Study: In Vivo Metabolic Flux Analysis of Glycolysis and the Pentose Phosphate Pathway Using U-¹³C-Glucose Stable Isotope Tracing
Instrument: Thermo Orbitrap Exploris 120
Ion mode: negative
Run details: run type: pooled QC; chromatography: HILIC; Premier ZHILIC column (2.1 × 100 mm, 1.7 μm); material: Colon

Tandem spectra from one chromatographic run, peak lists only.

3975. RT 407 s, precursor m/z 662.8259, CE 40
# m/z, relative abundance
202.0788, 100
203.0870, 82
201.0716, 51
405.8474, 3
158.0219, 3
185.9391, 3
56.0659, 3
153.0208, 3

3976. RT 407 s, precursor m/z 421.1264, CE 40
# m/z, relative abundance
202.0788, 100
203.0869, 86
201.0711, 50
80.9654, 9
59.0141, 8
201.0932, 4

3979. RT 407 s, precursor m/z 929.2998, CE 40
# m/z, relative abundance
202.0788, 100
203.0869, 96
201.0715, 57
202.0543, 4
202.1037, 3
202.0583, 2

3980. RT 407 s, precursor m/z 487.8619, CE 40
# m/z, relative abundance
202.0788, 100
203.0869, 88
201.0714, 47
202.1036, 3
219.0813, 3
203.0520, 2
328.9112, 2

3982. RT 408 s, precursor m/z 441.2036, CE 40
# m/z, relative abundance
202.0788, 100
203.0869, 85
201.0716, 45
441.2020, 32
202.0539, 4
219.0809, 3
201.0263, 3
294.1487, 2

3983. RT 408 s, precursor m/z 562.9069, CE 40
# m/z, relative abundance
202.0788, 100
203.0870, 97
201.0716, 44
544.8969, 7
313.8207, 5
295.8092, 3
233.8531, 3
202.1037, 3
78.9594, 3
409.8400, 2

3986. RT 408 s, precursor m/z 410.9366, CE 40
# m/z, relative abundance
202.0788, 100
203.0869, 93
201.0713, 50
59.0140, 7
202.1035, 3
234.9768, 3
78.9593, 2
219.0829, 2
190.9696, 2

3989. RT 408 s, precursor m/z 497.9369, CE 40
# m/z, relative abundance
202.0788, 100
203.0870, 86
201.0716, 45
202.0532, 3

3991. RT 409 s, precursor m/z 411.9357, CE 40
# m/z, relative abundance
202.0788, 100
203.0870, 93
201.0716, 49
59.0139, 22
235.9748, 7
191.9664, 4
202.0540, 3
234.9794, 2

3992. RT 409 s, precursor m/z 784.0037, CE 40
# m/z, relative abundance
203.0868, 100
202.0788, 96
201.0715, 52
356.0438, 2
59.0139, 2

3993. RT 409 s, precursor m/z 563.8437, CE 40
# m/z, relative abundance
202.0788, 100
203.0868, 87
201.0715, 47
202.1034, 4
201.0934, 3
203.0580, 3
203.0532, 2

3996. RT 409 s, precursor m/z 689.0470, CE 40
# m/z, relative abundance
202.0788, 100
203.0871, 85
201.0714, 44
202.1034, 4
202.0540, 4
233.9536, 3

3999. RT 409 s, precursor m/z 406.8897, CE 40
# m/z, relative abundance
202.0788, 100
203.0869, 91
201.0714, 47
202.1033, 4
201.0277, 3
80.9653, 3
203.0534, 2

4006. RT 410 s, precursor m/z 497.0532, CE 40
# m/z, relative abundance
202.0788, 100
203.0870, 95
201.0715, 47
78.9595, 3
201.0305, 3
219.0825, 2
114.8969, 2

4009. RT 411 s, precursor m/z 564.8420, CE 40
# m/z, relative abundance
203.0869, 100
202.0788, 95
201.0716, 45
202.0263, 3
203.0515, 2
522.8286, 2
193.1546, 2
202.0541, 2
536.5397, 2
219.0802, 2

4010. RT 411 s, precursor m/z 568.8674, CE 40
# m/z, relative abundance
202.0788, 100
203.0871, 95
201.0712, 49
202.1035, 4
487.8635, 3
202.0541, 3
59.0139, 2
201.0228, 2
252.1752, 2

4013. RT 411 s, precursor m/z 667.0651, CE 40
# m/z, relative abundance
202.0788, 100
203.0868, 95
201.0712, 49
233.9519, 12
362.9919, 11
438.4698, 3
394.9680, 2

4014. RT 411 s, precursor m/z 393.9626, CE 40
# m/z, relative abundance
202.0788, 100
203.0870, 89
201.0712, 53
59.0140, 9
217.0035, 9
202.1036, 4
202.0539, 3
201.0331, 3
219.0823, 2

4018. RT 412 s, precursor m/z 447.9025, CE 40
# m/z, relative abundance
202.0788, 100
203.0868, 90
201.0712, 53
345.8714, 4
301.8815, 3
400.3806, 2
259.0320, 2
244.8477, 2
137.1172, 2

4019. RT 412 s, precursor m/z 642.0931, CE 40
# m/z, relative abundance
202.0788, 100
203.0870, 95
201.0712, 43
202.0543, 4
203.0529, 3

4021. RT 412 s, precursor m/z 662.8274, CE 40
# m/z, relative abundance
202.0788, 100
203.0871, 95
201.0716, 52
202.1034, 3

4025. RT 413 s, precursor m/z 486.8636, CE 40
# m/z, relative abundance
202.0788, 100
203.0868, 86
201.0713, 48
201.0933, 4
132.9443, 3
202.1029, 3
234.8192, 3
209.9854, 3

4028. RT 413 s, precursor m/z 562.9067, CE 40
# m/z, relative abundance
202.0788, 100
203.0871, 93
201.0721, 43
544.8959, 7
313.8226, 7
295.8099, 5
562.9062, 4
78.9596, 3
217.8267, 3
335.7343, 3

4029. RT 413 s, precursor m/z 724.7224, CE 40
# m/z, relative abundance
202.0788, 100
203.0867, 85
201.0714, 45
78.9591, 6
207.8525, 2
59.0140, 2

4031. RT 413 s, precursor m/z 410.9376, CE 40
# m/z, relative abundance
202.0788, 100
203.0869, 88
201.0715, 52
59.0140, 9
78.9592, 5
234.9769, 5
65.9105, 3
250.0170, 2
185.8928, 2

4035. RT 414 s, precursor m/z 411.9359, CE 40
# m/z, relative abundance
203.0869, 100
202.0788, 98
201.0710, 45
59.0140, 31
235.9751, 11
190.9680, 4
203.0515, 3
205.2546, 3
104.0990, 3

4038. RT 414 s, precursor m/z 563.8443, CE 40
# m/z, relative abundance
202.0788, 100
203.0870, 86
201.0716, 49
219.0811, 3

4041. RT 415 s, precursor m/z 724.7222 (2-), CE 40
# m/z, relative abundance
202.0788, 100
203.0871, 93
201.0718, 46
78.9595, 9
579.1783, 5
579.6742, 5
842.7236, 3
61.6211, 3
89.2295, 3
201.0508, 3

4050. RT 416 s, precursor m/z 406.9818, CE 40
# m/z, relative abundance
202.0788, 100
203.0872, 90
201.0719, 43
80.9653, 5
363.4110, 4
192.8170, 3

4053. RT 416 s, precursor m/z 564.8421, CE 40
# m/z, relative abundance
202.0788, 100
203.0871, 91
201.0713, 55
496.3233, 4
203.0522, 3
314.3450, 3
363.8795, 3
355.0336, 3

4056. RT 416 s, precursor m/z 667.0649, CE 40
# m/z, relative abundance
203.0872, 100
202.0788, 98
201.0718, 51
362.9964, 9
233.9529, 9
606.7908, 4
540.6774, 4
119.9804, 3

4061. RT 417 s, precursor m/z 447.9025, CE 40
# m/z, relative abundance
202.0788, 100
203.0870, 86
201.0715, 43
346.8691, 5
302.8775, 4
86.9518, 3
104.0483, 3
93.0017, 3
410.9922, 3
375.8933, 3

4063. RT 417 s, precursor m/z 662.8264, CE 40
# m/z, relative abundance
203.0870, 100
202.0788, 100
201.0714, 51
621.7072, 4
202.0543, 3
462.4399, 3
59.0138, 3

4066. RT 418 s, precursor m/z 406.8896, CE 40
# m/z, relative abundance
202.0788, 100
203.0869, 93
201.0713, 50
80.9652, 5
214.1718, 2
183.0877, 2
219.0820, 2
142.8236, 2
203.9301, 2
201.8904, 2

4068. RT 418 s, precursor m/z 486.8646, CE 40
# m/z, relative abundance
202.0788, 100
203.0869, 82
201.0717, 41
202.1034, 3
328.9132, 3
219.0833, 3
132.9443, 2
93.9017, 2
78.0506, 2

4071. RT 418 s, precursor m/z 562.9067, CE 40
# m/z, relative abundance
202.0788, 100
203.0869, 100
201.0716, 51
313.8212, 6
201.0936, 4
562.9116, 3
544.8961, 3
77.8790, 3
71.9251, 3

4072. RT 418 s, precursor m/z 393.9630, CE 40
# m/z, relative abundance
202.0788, 100
203.0869, 84
201.0714, 48
217.0027, 10
59.0141, 9
174.9926, 4
202.1035, 4

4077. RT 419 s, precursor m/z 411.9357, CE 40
# m/z, relative abundance
202.0788, 100
203.0868, 91
201.0719, 43
59.0140, 27
235.9756, 10
191.9849, 3
253.9654, 3
297.9855, 3
234.9775, 3
380.4476, 2

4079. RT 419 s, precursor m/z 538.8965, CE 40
# m/z, relative abundance
202.0788, 100
203.0870, 99
201.0718, 45
313.8233, 3
526.1464, 2
220.0853, 2

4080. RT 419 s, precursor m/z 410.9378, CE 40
# m/z, relative abundance
202.0788, 100
203.0870, 91
201.0716, 48
59.0139, 11
234.9779, 5
78.9591, 2
326.8719, 2

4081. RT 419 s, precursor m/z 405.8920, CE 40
# m/z, relative abundance
202.0788, 100
203.0871, 92
201.0715, 43
80.9652, 19
219.0834, 5
201.0934, 3
202.0550, 3
64.8834, 2

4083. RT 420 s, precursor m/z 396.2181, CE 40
# m/z, relative abundance
203.0866, 100
202.0788, 98
201.0714, 45
396.2185, 26

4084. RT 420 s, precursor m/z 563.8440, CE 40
# m/z, relative abundance
202.0788, 100
203.0870, 79
201.0712, 43
202.0541, 2
201.0314, 2
161.9011, 2
170.0879, 2

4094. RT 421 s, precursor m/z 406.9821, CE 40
# m/z, relative abundance
202.0788, 100
203.0872, 79
201.0711, 41
202.0539, 4
86.0139, 3
59.0139, 3

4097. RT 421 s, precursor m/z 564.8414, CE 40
# m/z, relative abundance
202.0788, 100
203.0870, 89
201.0717, 46
217.9769, 3
74.9493, 3
216.2218, 3
214.1450, 3

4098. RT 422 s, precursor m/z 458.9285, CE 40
# m/z, relative abundance
202.0788, 100
203.0865, 95
201.0714, 51
275.8642, 7
78.9593, 6
233.8546, 4
212.9201, 4
59.0142, 3
190.8645, 3

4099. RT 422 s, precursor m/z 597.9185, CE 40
# m/z, relative abundance
202.0788, 100
203.0870, 87
201.0712, 50
538.8923, 4
345.3655, 3
102.1022, 3

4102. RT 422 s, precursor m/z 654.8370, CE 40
# m/z, relative abundance
202.0788, 100
203.0868, 85
201.0715, 39
594.8134, 5
360.9033, 3

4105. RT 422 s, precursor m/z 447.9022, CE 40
# m/z, relative abundance
202.0788, 100
203.0871, 87
201.0714, 48
301.8817, 6
387.8826, 5
202.0545, 5
405.8911, 4
345.8715, 4
284.8310, 4
203.0501, 4

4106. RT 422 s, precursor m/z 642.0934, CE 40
# m/z, relative abundance
202.0788, 100
203.0870, 98
201.0712, 45
94.9970, 4
78.9734, 3

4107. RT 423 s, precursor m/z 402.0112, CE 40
# m/z, relative abundance
202.0788, 100
203.0868, 90
201.0715, 43
78.9592, 8
158.9251, 3
203.0524, 3
202.0543, 2

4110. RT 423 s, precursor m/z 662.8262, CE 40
# m/z, relative abundance
202.0788, 100
203.0870, 84
201.0712, 47
203.1113, 4
201.0936, 3
202.1036, 3

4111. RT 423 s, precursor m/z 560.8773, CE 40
# m/z, relative abundance
202.0788, 100
203.0871, 97
201.0715, 51
335.8020, 3
202.0539, 3
233.8539, 3
219.0821, 2
128.0364, 2

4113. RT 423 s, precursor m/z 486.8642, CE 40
# m/z, relative abundance
202.0788, 100
203.0870, 87
201.0714, 44
328.9121, 3
219.0825, 2
362.3026, 2

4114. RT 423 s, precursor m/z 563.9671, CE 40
# m/z, relative abundance
202.0788, 100
203.0868, 86
201.0712, 47
278.8725, 5
202.1033, 4
203.0510, 3
202.0540, 3
201.0271, 3
503.9535, 3

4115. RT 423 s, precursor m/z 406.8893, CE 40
# m/z, relative abundance
203.0868, 100
202.0788, 98
201.0714, 43
202.1034, 4
202.0540, 3
219.0821, 3
80.9658, 3
201.0327, 3
121.9196, 2

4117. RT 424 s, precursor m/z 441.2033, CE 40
# m/z, relative abundance
202.0788, 100
203.0870, 88
201.0715, 49
441.2024, 43
294.1515, 3
254.1548, 3
203.0525, 2
202.0541, 2
66.9985, 2

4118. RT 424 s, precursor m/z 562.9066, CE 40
# m/z, relative abundance
202.0788, 100
203.0870, 91
201.0717, 48
202.0541, 5
313.8198, 4
544.8966, 4
202.1038, 3
257.2263, 2
305.3738, 2
562.9017, 2

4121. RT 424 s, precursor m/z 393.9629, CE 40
# m/z, relative abundance
202.0788, 100
203.0870, 92
201.0717, 47
217.0034, 7
59.0139, 6
202.0538, 4
203.0523, 3
78.9591, 2

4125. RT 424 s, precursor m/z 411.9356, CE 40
# m/z, relative abundance
202.0788, 100
203.0870, 96
201.0715, 41
59.0139, 23
235.9753, 9

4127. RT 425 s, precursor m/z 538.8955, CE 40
# m/z, relative abundance
202.0788, 100
203.0869, 82
201.0715, 44
313.8199, 17
538.8976, 11
78.9592, 7
295.8105, 6
427.8521, 6
233.8542, 5
520.8871, 4

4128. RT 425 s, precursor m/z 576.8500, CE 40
# m/z, relative abundance
202.0788, 100
203.0867, 98
201.0714, 48
202.0536, 2
440.5215, 2

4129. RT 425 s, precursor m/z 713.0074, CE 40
# m/z, relative abundance
202.0788, 100
203.0872, 90
201.0714, 45
202.1033, 4
219.0813, 3
538.8958, 3
642.9479, 2
280.8758, 2
703.4165, 2

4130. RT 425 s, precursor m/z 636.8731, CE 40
# m/z, relative abundance
202.0788, 100
203.0869, 99
201.0714, 48
202.0538, 3
202.1037, 3
626.2355, 2
201.8148, 2
559.5873, 2

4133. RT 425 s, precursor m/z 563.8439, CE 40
# m/z, relative abundance
202.0788, 100
203.0868, 91
201.0712, 43
278.8720, 11
503.9465, 4
219.0821, 4
410.1444, 3
155.8356, 3
193.0613, 3

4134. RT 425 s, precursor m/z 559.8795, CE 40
# m/z, relative abundance
202.0788, 100
203.0870, 89
201.0718, 43
78.9596, 4
202.0543, 3

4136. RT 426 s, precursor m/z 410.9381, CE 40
# m/z, relative abundance
202.0788, 100
203.0871, 96
201.0716, 43
59.0138, 16
234.9792, 5
202.0567, 4
78.9590, 3
190.9683, 3
200.9740, 3
290.3552, 3

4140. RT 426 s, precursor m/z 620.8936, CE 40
# m/z, relative abundance
202.0788, 100
203.0867, 89
201.0714, 41
97.0753, 3

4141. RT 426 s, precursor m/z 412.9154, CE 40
# m/z, relative abundance
203.0864, 100
202.0788, 92
201.0712, 41
59.0138, 33
235.9747, 10
253.9679, 7
191.9664, 5
78.9593, 5
78.0032, 4
110.0352, 4

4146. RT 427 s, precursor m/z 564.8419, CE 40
# m/z, relative abundance
202.0788, 100
203.0865, 78
201.0713, 38
202.1030, 3
110.9814, 3

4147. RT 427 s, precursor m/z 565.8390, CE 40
# m/z, relative abundance
203.0866, 100
202.0788, 98
201.0718, 40
50.0534, 4
220.7821, 3
150.0669, 3
72.8863, 3

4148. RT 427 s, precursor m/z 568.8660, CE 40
# m/z, relative abundance
202.0788, 100
203.0870, 96
201.0719, 43
362.1967, 4
92.9833, 3
128.8486, 3
291.9878, 3

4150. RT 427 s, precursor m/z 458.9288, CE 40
# m/z, relative abundance
202.0788, 100
203.0867, 79
201.0717, 36
233.8537, 11
275.8643, 10
78.9594, 9
458.9263, 7
415.9256, 6
217.8588, 6
305.8747, 4

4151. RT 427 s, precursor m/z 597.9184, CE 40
# m/z, relative abundance
202.0788, 100
203.0867, 83
201.0716, 37
313.8206, 6
538.8918, 5
530.2635, 3
167.2081, 3
149.8670, 3
198.1647, 2

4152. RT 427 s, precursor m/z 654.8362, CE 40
# m/z, relative abundance
203.0868, 100
202.0788, 83
201.0710, 48
595.8138, 5
406.7592, 4
50.0342, 4
59.0146, 4
68.9516, 3
503.1633, 3
300.0889, 3

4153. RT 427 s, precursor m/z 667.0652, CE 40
# m/z, relative abundance
202.0788, 100
203.0869, 91
201.0715, 45
362.9950, 8
233.9499, 4
316.7070, 3
634.1783, 3
59.0399, 3

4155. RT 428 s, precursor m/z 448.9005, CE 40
# m/z, relative abundance
202.0788, 100
203.0870, 86
201.0711, 40
346.8674, 5
333.6885, 3
220.7497, 3

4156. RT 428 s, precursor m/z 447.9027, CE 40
# m/z, relative abundance
202.0788, 100
203.0869, 84
201.0713, 43
202.1029, 4
345.8700, 4
301.8822, 4
83.9186, 3

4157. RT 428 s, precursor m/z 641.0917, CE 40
# m/z, relative abundance
202.0788, 100
203.0867, 89
201.0712, 44
201.0930, 5
202.0540, 3
226.2889, 3

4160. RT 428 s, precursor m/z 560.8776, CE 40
# m/z, relative abundance
202.0788, 100
203.0868, 81
201.0716, 47
233.8534, 5
114.0226, 3
98.9685, 3

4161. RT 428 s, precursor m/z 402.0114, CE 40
# m/z, relative abundance
202.0788, 100
203.0869, 89
201.0715, 41
78.9591, 21
158.9256, 9
402.0126, 5
223.0336, 4
101.9183, 3
56.0040, 3

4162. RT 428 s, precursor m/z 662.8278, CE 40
# m/z, relative abundance
202.0788, 100
203.0874, 86
201.0711, 38
341.0648, 3
180.0309, 3
61.0019, 3

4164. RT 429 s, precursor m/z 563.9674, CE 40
# m/z, relative abundance
202.0788, 100
203.0872, 84
201.0716, 44
278.8732, 9
503.9502, 4

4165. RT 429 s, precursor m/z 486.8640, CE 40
# m/z, relative abundance
203.0867, 100
202.0788, 96
201.0711, 39
328.9125, 3
185.1580, 3

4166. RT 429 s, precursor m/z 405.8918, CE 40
# m/z, relative abundance
202.0788, 100
203.0873, 90
201.0713, 42
80.9653, 27
283.7451, 4

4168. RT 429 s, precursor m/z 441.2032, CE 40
# m/z, relative abundance
202.0788, 100
203.0870, 88
441.2028, 61
201.0714, 44
254.1578, 7
68.9401, 4
276.7375, 4
59.9748, 3
140.9345, 3
338.8640, 3

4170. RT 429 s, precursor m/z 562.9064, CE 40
# m/z, relative abundance
202.0788, 100
203.0870, 97
201.0716, 48
544.8949, 7
313.8208, 6
78.9594, 5
562.9081, 4
427.8410, 4
126.0340, 4
295.8073, 4

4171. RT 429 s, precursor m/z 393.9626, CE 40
# m/z, relative abundance
202.0788, 100
203.0871, 90
201.0715, 44
217.0039, 14
59.0140, 11
174.9935, 4
70.9484, 4
178.7825, 4
65.9584, 3

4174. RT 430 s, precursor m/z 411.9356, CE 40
# m/z, relative abundance
202.0788, 100
203.0871, 91
59.0139, 47
201.0720, 44
235.9752, 17
190.9676, 5
191.9656, 5
234.9770, 4
253.9687, 4
384.1069, 3

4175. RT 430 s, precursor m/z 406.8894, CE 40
# m/z, relative abundance
202.0788, 100
203.0869, 96
201.0717, 49
80.9654, 5
134.9644, 3
203.0495, 3
273.0398, 3

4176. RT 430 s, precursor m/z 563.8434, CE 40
# m/z, relative abundance
202.0788, 100
203.0869, 83
201.0716, 42
202.1033, 5
322.7812, 3
276.7454, 3
74.9978, 3
197.0807, 3
150.9273, 3

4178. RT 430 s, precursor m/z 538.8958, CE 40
# m/z, relative abundance
202.0788, 100
203.0869, 81
201.0711, 37
313.8185, 18
538.8976, 9
233.8536, 7
520.8863, 7
295.8096, 6
78.9590, 5
427.8546, 4

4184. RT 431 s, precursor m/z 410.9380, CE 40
# m/z, relative abundance
202.0788, 100
203.0870, 99
201.0713, 46
59.0139, 12
190.9688, 4
97.1018, 4
233.0545, 3
258.1838, 3
212.1388, 3

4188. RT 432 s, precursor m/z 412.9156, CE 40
# m/z, relative abundance
202.0788, 100
203.0868, 87
201.0713, 44
59.0139, 24
235.9750, 10
191.9665, 4
209.9756, 3
253.9651, 3
132.0096, 3
211.9092, 3

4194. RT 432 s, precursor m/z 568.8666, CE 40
# m/z, relative abundance
202.0788, 100
203.0868, 100
201.0715, 49
486.8682, 4
414.4067, 4
130.9656, 3
263.9980, 3

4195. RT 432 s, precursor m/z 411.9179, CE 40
# m/z, relative abundance
202.0788, 100
203.0870, 90
201.0717, 45
59.0139, 38
235.9746, 16
190.9684, 6
191.9666, 5
253.9673, 4
234.9786, 3
59.9680, 3

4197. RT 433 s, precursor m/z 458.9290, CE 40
# m/z, relative abundance
202.0788, 100
203.0868, 96
201.0716, 40
275.8613, 7
78.9591, 5
201.0286, 3
233.8540, 3

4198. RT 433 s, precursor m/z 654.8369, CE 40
# m/z, relative abundance
202.0788, 100
203.0867, 81
201.0710, 39
175.0896, 4

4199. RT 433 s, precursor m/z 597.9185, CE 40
# m/z, relative abundance
202.0788, 100
203.0870, 79
201.0717, 41
538.8978, 4
115.8766, 3
201.0288, 3
145.9622, 3

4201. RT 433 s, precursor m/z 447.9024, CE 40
# m/z, relative abundance
202.0788, 100
203.0870, 85
201.0718, 48
345.8698, 8
166.9314, 3
156.8148, 3

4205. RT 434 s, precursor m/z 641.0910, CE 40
# m/z, relative abundance
202.0788, 100
203.0873, 82
201.0718, 33
63.0511, 4
61.9636, 3
348.1825, 3
464.7624, 3
581.8262, 3
262.1071, 3

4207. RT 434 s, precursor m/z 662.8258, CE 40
# m/z, relative abundance
202.0788, 100
203.0872, 92
201.0717, 38
203.0221, 3
622.4083, 3
481.2838, 3
403.1509, 3
383.7467, 3
352.9327, 3

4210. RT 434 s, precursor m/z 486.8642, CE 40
# m/z, relative abundance
202.0788, 100
203.0867, 94
201.0716, 45
327.9154, 5
328.9108, 4
58.9327, 3

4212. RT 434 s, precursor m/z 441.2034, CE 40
# m/z, relative abundance
202.0788, 100
203.0867, 96
441.2013, 67
201.0712, 35
254.1560, 7
294.1513, 5
384.1337, 5
122.0713, 4
278.1193, 4

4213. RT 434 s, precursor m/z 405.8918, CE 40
# m/z, relative abundance
202.0788, 100
203.0866, 91
201.0716, 42
80.9651, 34
85.0217, 3
58.9788, 3
203.0499, 3
172.0164, 3
340.2583, 3
63.9004, 3

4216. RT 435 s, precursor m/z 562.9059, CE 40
# m/z, relative abundance
202.0788, 100
203.0872, 84
201.0716, 45
313.8204, 7
544.8984, 4
460.8695, 3

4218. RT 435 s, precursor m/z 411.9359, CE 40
# m/z, relative abundance
202.0788, 100
203.0870, 92
201.0715, 37
59.0139, 35
235.9750, 16
191.9660, 5
234.9775, 5
190.9684, 5
384.9176, 3
222.2655, 3

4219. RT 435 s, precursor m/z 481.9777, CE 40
# m/z, relative abundance
202.0788, 100
203.0870, 87
201.0717, 41
158.9249, 17
78.9592, 9
153.1871, 4
273.1761, 3
131.0661, 3

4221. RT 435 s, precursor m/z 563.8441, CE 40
# m/z, relative abundance
202.0788, 100
203.0873, 93
201.0713, 47
203.0517, 4
522.8245, 4
346.8645, 4
489.6578, 3
123.1244, 3
318.2204, 3
162.8691, 3

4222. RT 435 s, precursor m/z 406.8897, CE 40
# m/z, relative abundance
203.0869, 100
202.0788, 100
201.0719, 46
80.9653, 7
145.0991, 6
353.4038, 4

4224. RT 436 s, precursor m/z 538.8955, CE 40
# m/z, relative abundance
202.0788, 100
203.0871, 75
201.0714, 40
313.8204, 4
425.0945, 3
67.0829, 3
454.2115, 3
136.1529, 3

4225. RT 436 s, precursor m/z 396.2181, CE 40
# m/z, relative abundance
202.0788, 100
203.0871, 83
201.0720, 37
396.2191, 32
202.1034, 4
82.8866, 3
324.4045, 3
184.0934, 3
347.7730, 3
253.1828, 3

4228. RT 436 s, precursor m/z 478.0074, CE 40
# m/z, relative abundance
202.0788, 100
203.0870, 94
201.0712, 41
188.0379, 3

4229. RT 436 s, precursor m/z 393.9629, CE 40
# m/z, relative abundance
202.0788, 100
203.0869, 81
201.0716, 41
217.0032, 11
59.0140, 8
174.9924, 4
249.7197, 3
357.0433, 3
248.2122, 3
253.2561, 3

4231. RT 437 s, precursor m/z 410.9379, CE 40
# m/z, relative abundance
202.0788, 100
203.0868, 96
201.0716, 40
59.0140, 13
234.9779, 5
233.8682, 4
107.8907, 3

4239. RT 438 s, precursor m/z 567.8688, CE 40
# m/z, relative abundance
202.0788, 100
203.0869, 93
201.0713, 41
202.1030, 4
452.5161, 4
457.2643, 3
462.7505, 3

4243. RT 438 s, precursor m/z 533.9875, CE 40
# m/z, relative abundance
202.0788, 100
203.0868, 94
201.0713, 40
62.2300, 4
123.7282, 3
101.2445, 3
51.7099, 3

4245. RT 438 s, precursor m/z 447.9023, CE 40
# m/z, relative abundance
202.0788, 100
203.0868, 98
201.0714, 45
201.0936, 4
